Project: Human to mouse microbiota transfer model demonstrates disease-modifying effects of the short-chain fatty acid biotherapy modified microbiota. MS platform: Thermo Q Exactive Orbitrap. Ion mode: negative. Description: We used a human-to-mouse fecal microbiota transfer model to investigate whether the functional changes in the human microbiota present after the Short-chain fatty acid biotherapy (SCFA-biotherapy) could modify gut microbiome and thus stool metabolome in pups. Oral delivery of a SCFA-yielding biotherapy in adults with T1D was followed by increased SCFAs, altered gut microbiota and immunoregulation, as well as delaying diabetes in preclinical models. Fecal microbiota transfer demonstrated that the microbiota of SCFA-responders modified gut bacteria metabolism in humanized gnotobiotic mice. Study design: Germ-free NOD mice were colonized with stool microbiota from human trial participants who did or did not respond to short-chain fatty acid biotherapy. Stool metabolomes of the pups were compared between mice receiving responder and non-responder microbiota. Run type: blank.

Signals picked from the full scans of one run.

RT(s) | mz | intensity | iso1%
1272 | 410.8243 | 3.4e4 | -
1272 | 460.8082 | 3.2e4 | -
1272 | 149.0090 | 3.1e4 | -
1272 | 501.7849 | 3.1e4 | -
1273 | 142.9630 | 9.4e4 | -
1273 | 357.8551 | 4.5e4 | -
1273 | 328.3630 | 3.1e4 | -
1273 | 90.9646 | 2.9e4 | -
1274 | 265.9098 | 4.1e4 | -
1274 | 90.9772 | 3.2e4 | -
1274 | 242.8912 | 3.0e4 | -
1274 | 561.7577 | 2.9e4 | -
1275 | 276.8793 | 3.1e4 | -
1276 | 323.8565 | 3.6e4 | -
1276 | 543.7710 | 3.8e4 | -
1276 | 418.8226 | 3.0e4 | -
1277 | 440.8153 | 3.6e4 | -
1277 | 491.7884 | 3.0e4 | -
1278 | 427.8094 | 3.0e4 | -
1279 | 636.7281 | 3.5e4 | -
1279 | 324.8697 | 3.2e4 | -
1281 | 532.7716 | 3.3e4 | -
1281 | 348.3591 | 3.2e4 | -
1281 | 575.7582 | 3.0e4 | -
1281 | 606.7495 | 3.0e4 | -
1282 | 367.8544 | 4.3e4 | -
1282 | 448.8125 | 3.1e4 | -
1282 | 564.7615 | 3.1e4 | -
1283 | 260.8800 | 4.5e4 | -
1284 | 276.9071 | 3.4e4 | -
1284 | 433.8254 | 3.3e4 | -
1285 | 250.8998 | 3.5e4 | -
1285 | 480.7925 | 3.1e4 | -
1285 | 396.8266 | 3.0e4 | -
1285 | 670.7212 | 3.0e4 | -
1285 | 90.9628 | 2.9e4 | -
1285 | 536.7818 | 2.8e4 | -
1286 | 352.8381 | 3.6e4 | -
1286 | 604.7461 | 2.9e4 | -
1287 | 256.9099 | 1.0e5 | -
1287 | 550.7600 | 3.2e4 | -
1288 | 447.8046 | 5.2e4 | -
1288 | 408.8275 | 4.8e4 | -
1289 | 174.9410 | 7.3e4 | -
1289 | 698.7042 | 3.0e4 | -
1289 | 250.8795 | 3.0e4 | -
1290 | 253.9023 | 1.0e5 | -
1290 | 202.9183 | 7.8e4 | -
1290 | 223.9249 | 5.9e4 | -
1290 | 553.7679 | 3.9e4 | -
1290 | 469.7956 | 3.8e4 | -
1290 | 317.1462 | 3.6e4 | -
1290 | 572.7535 | 3.5e4 | -
1290 | 595.7517 | 3.3e4 | -
1290 | 486.8079 | 3.0e4 | -
1290 | 700.7064 | 2.9e4 | -
1291 | 203.9287 | 1.1e5 | -
1291 | 500.7853 | 3.6e4 | -
1291 | 706.6981 | 3.3e4 | -
1291 | 495.8048 | 3.0e4 | -
1291 | 155.1077 | 2.9e4 | -
1292 | 238.9484 | 8.5e4 | -
1292 | 141.9660 | 7.8e4 | -
1292 | 336.8611 | 5.7e4 | -
1292 | 304.8744 | 3.7e4 | -
1292 | 475.8116 | 3.5e4 | -
1292 | 522.7765 | 3.4e4 | -
1292 | 174.9742 | 3.0e4 | -
1292 | 493.7987 | 3.0e4 | -
1292 | 508.7734 | 2.9e4 | -
1293 | 286.8896 | 1.1e5 | -
1293 | 319.8742 | 7.0e4 | 43
1293 | 303.8764 | 4.3e4 | -
1293 | 254.9013 | 4.2e4 | -
1293 | 431.8275 | 3.7e4 | -
1293 | 441.8142 | 3.1e4 | -
1293 | 429.8211 | 2.9e4 | -
1294 | 272.8841 | 6.5e4 | -
1294 | 262.8878 | 5.9e4 | -
1294 | 90.9804 | 3.7e4 | -
1294 | 514.7892 | 3.4e4 | -
1294 | 480.7924 | 3.3e4 | -
1294 | 228.4163 | 3.2e4 | -
1295 | 136.8916 | 1.1e5 | -
1295 | 289.8975 | 7.2e4 | -
1295 | 481.7995 | 3.2e4 | -
1295 | 562.7615 | 3.2e4 | -
1295 | 596.7526 | 2.9e4 | -
1296 | 339.8708 | 7.0e4 | -
1296 | 369.8478 | 3.8e4 | -
1296 | 409.8398 | 3.4e4 | -
1297 | 172.9765 | 9.2e4 | -
1297 | 254.4030 | 3.9e4 | -
1298 | 254.9259 | 7.8e4 | -
1298 | 240.9120 | 3.3e4 | -
1298 | 323.8722 | 3.2e4 | -
1299 | 114.9338 | 1.1e5 | -
1299 | 272.9236 | 7.8e4 | -
1299 | 118.9268 | 7.2e4 | -
1299 | 312.8599 | 4.1e4 | -
1299 | 306.8836 | 4.0e4 | -
1299 | 348.3587 | 3.2e4 | -
1299 | 119.0501 | 3.2e4 | -
1299 | 282.8833 | 3.1e4 | -
1300 | 196.9028 | 5.9e4 | -
1300 | 257.9095 | 4.6e4 | -
1300 | 292.8574 | 4.6e4 | -
1300 | 492.7976 | 4.4e4 | -
1300 | 534.7818 | 3.5e4 | -
1300 | 564.7616 | 3.4e4 | -
1300 | 376.8541 | 3.3e4 | -
1300 | 375.8416 | 3.0e4 | -
1300 | 561.7593 | 2.9e4 | -
1301 | 340.8700 | 4.2e4 | -
1301 | 583.7523 | 3.3e4 | -
1301 | 348.8720 | 3.2e4 | -
1301 | 730.6930 | 3.1e4 | -
1301 | 603.7406 | 3.1e4 | -
1301 | 220.9162 | 2.9e4 | -
1302 | 135.8946 | 4.7e4 | -
1302 | 257.4114 | 4.2e4 | -
1302 | 281.9063 | 3.2e4 | -
1302 | 293.8647 | 2.9e4 | -
1303 | 134.9816 | 6.4e4 | -
1303 | 283.8807 | 4.9e4 | -
1303 | 439.8162 | 4.6e4 | -
1303 | 274.8809 | 4.3e4 | -
1303 | 204.9279 | 4.1e4 | -
1303 | 340.3708 | 4.1e4 | -
1303 | 511.7825 | 3.3e4 | -
1303 | 504.7930 | 3.3e4 | -
1304 | 464.8169 | 3.6e4 | -
1304 | 386.8347 | 3.3e4 | -
1304 | 489.7894 | 3.1e4 | -
1304 | 215.9353 | 3.1e4 | -
1304 | 636.7300 | 3.0e4 | -
1305 | 514.7888 | 3.9e4 | -
1305 | 265.3997 | 3.2e4 | -
1305 | 550.7599 | 3.2e4 | -
1305 | 483.7993 | 3.0e4 | -
1305 | 298.3862 | 4.4e4 | -
1305 | 422.8308 | 3.9e4 | -
1305 | 552.7645 | 3.1e4 | -
1306 | 273.8986 | 4.4e4 | -
1306 | 510.7765 | 4.0e4 | -
1306 | 405.8198 | 4.0e4 | -
1306 | 287.8881 | 3.6e4 | -
1306 | 585.7550 | 3.3e4 | -
1306 | 240.9121 | 3.0e4 | -
1307 | 315.8835 | 4.2e4 | -
1307 | 461.8085 | 3.6e4 | -
1307 | 354.8713 | 3.5e4 | -
1307 | 138.9142 | 3.2e4 | -
1308 | 214.9338 | 9.8e4 | -
1308 | 304.9202 | 4.0e4 | -
1308 | 287.3896 | 3.6e4 | -
1308 | 208.9499 | 3.0e4 | -
1309 | 198.9548 | 6.9e4 | -
1309 | 280.8730 | 3.0e4 | -
1310 | 490.7889 | 3.0e4 | -
1311 | 285.8776 | 1.0e5 | -
1312 | 236.9144 | 5.8e4 | -
1312 | 313.8601 | 3.8e4 | -
1312 | 337.8587 | 3.2e4 | -
1312 | 491.7893 | 3.0e4 | -
1313 | 688.7082 | 3.3e4 | -
1313 | 418.8250 | 3.0e4 | -
1313 | 530.7655 | 2.9e4 | -
1313 | 605.7436 | 2.9e4 | -
1314 | 525.7836 | 3.1e4 | -
1315 | 510.7763 | 4.4e4 | -
1315 | 94.9916 | 3.0e4 | -
1316 | 356.8597 | 5.8e4 | -
1317 | 389.8443 | 5.2e4 | -
1317 | 204.4293 | 4.3e4 | -
1317 | 438.8055 | 2.9e4 | -
1317 | 221.0818 | 2.9e4 | -
1319 | 574.7603 | 4.9e4 | 55
1319 | 481.8007 | 3.2e4 | -
1319 | 534.7828 | 2.9e4 | -
1320 | 386.8348 | 3.4e4 | -
1321 | 503.7943 | 3.5e4 | -
1321 | 298.8834 | 3.4e4 | -
1321 | 480.7927 | 3.1e4 | -
1321 | 431.8268 | 3.0e4 | -
1322 | 596.7520 | 3.4e4 | -
1322 | 204.9312 | 3.1e4 | -
1324 | 634.7286 | 3.4e4 | -
1325 | 391.8405 | 3.8e4 | -
1325 | 320.3744 | 3.4e4 | -
1326 | 173.9774 | 3.3e4 | -
1329 | 444.7975 | 3.9e4 | -
1329 | 546.7753 | 3.1e4 | -
1329 | 94.9922 | 2.9e4 | -
1330 | 323.8722 | 2.9e4 | -
1332 | 411.8355 | 3.7e4 | -
1332 | 369.8478 | 3.7e4 | -
1332 | 533.7734 | 3.3e4 | -
1334 | 489.3019 | 3.3e4 | -
1334 | 453.8216 | 3.3e4 | -
